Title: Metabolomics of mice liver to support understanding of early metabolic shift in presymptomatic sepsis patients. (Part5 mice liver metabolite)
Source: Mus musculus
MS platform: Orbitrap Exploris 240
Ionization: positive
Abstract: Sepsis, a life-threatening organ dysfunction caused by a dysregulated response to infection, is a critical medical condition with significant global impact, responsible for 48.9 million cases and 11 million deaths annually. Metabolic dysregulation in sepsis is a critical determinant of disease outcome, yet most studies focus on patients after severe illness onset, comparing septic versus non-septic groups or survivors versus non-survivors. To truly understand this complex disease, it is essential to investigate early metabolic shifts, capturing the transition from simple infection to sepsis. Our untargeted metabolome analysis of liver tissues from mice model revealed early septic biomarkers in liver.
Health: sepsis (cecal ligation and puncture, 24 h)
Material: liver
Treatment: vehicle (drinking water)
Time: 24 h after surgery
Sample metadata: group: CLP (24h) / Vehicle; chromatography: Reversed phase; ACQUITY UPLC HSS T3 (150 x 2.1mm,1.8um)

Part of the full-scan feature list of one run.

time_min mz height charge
5.19 236.128 2.8e5 1
5.19 271.092 2.7e5 -
5.19 253.118 1.9e5 -
5.19 159.028 1.8e5 -
5.19 253.093 1.7e5 -
5.19 485.359 1.5e5 -
5.19 332.042 1.1e5 -
5.19 293.074 8.0e4 -
5.20 80.049 6.3e5 -
5.20 99.044 2.3e5 -
5.20 400.201 2.2e5 -
5.20 595.783 1.2e5 -
5.21 359.240 4.5e5 1
5.21 388.219 1.3e5 -
5.23 244.191 3.7e5 -
5.23 310.140 2.3e5 -
5.24 86.096 1.8e5 -
5.25 549.617 9.1e5 3
5.25 72.081 2.1e5 -
5.25 823.921 2.1e5 2
5.25 211.105 1.4e5 -
5.25 548.803 1.1e5 -
5.25 290.086 8.8e4 -
5.25 239.648 7.6e4 -
5.26 152.057 7.1e5 1
5.26 288.144 6.2e5 1
5.26 268.104 1.6e5 -
5.27 334.186 3.1e5 -
5.27 165.031 2.5e5 -
5.27 219.134 2.3e5 -
5.27 415.719 9.5e4 -
5.29 462.219 1.5e5 -
5.29 260.197 1.4e5 -
5.29 462.269 7.4e4 -
5.30 578.627 6.9e5 3
5.30 413.138 5.7e5 1
5.30 253.118 4.7e5 -
5.30 359.240 1.9e5 -
5.30 240.102 8.8e4 -
5.30 149.081 7.4e4 -
5.30 867.438 7.2e4 -
5.31 235.111 3.9e5 -
5.32 488.283 1.4e5 -
5.32 132.102 1.4e5 -
5.32 245.150 1.0e5 -
5.32 402.246 1.0e5 -
5.33 192.138 9.0e5 1
5.33 136.014 2.7e5 -
5.33 154.025 2.4e5 -
5.33 302.196 2.0e5 -
5.33 329.121 1.5e5 -
5.33 364.031 1.1e5 -
5.33 122.096 8.6e4 -
5.34 323.039 8.7e5 -
5.34 332.170 7.6e5 1
5.34 133.050 5.3e5 -
5.34 69.045 5.1e5 1
5.34 346.091 2.2e5 -
5.34 115.039 1.4e5 -
5.34 316.125 1.2e5 -
5.36 80.049 7.1e5 -
5.36 294.145 2.5e5 -
5.36 201.123 1.3e5 -
5.36 87.044 1.1e5 -
5.36 101.060 1.0e5 -
5.37 441.251 2.0e5 -
5.37 389.077 1.7e5 -
5.37 85.028 1.3e5 -
5.37 279.134 1.2e5 -
5.37 375.097 1.1e5 -
5.37 312.142 8.5e4 -
5.38 276.181 7.4e5 1
5.38 250.144 3.2e5 1
5.38 443.993 1.9e5 2
5.38 276.108 1.6e5 1
5.38 303.145 1.3e5 -
5.38 416.261 1.0e5 -
5.38 149.961 1.0e5 -
5.38 172.097 8.3e4 -
5.38 190.107 8.2e4 -
5.38 419.316 8.0e4 -
5.39 591.655 2.9e5 3
5.39 444.244 1.5e5 -
5.39 150.055 1.4e5 -
5.39 81.033 1.1e5 -
5.40 375.235 5.4e5 -
5.40 230.139 1.8e5 -
5.40 294.181 1.2e5 -
5.40 572.648 8.9e4 -
5.42 69.045 4.9e5 -
5.42 76.039 1.8e5 -
5.44 267.134 3.5e5 1
5.44 144.066 3.1e5 -
5.44 260.160 2.8e5 -
5.44 146.081 2.0e5 -
5.44 235.111 8.4e4 -
5.45 164.074 6.3e5 -
5.45 391.201 5.1e5 1
5.45 167.082 2.2e5 -
5.45 147.047 2.0e5 -
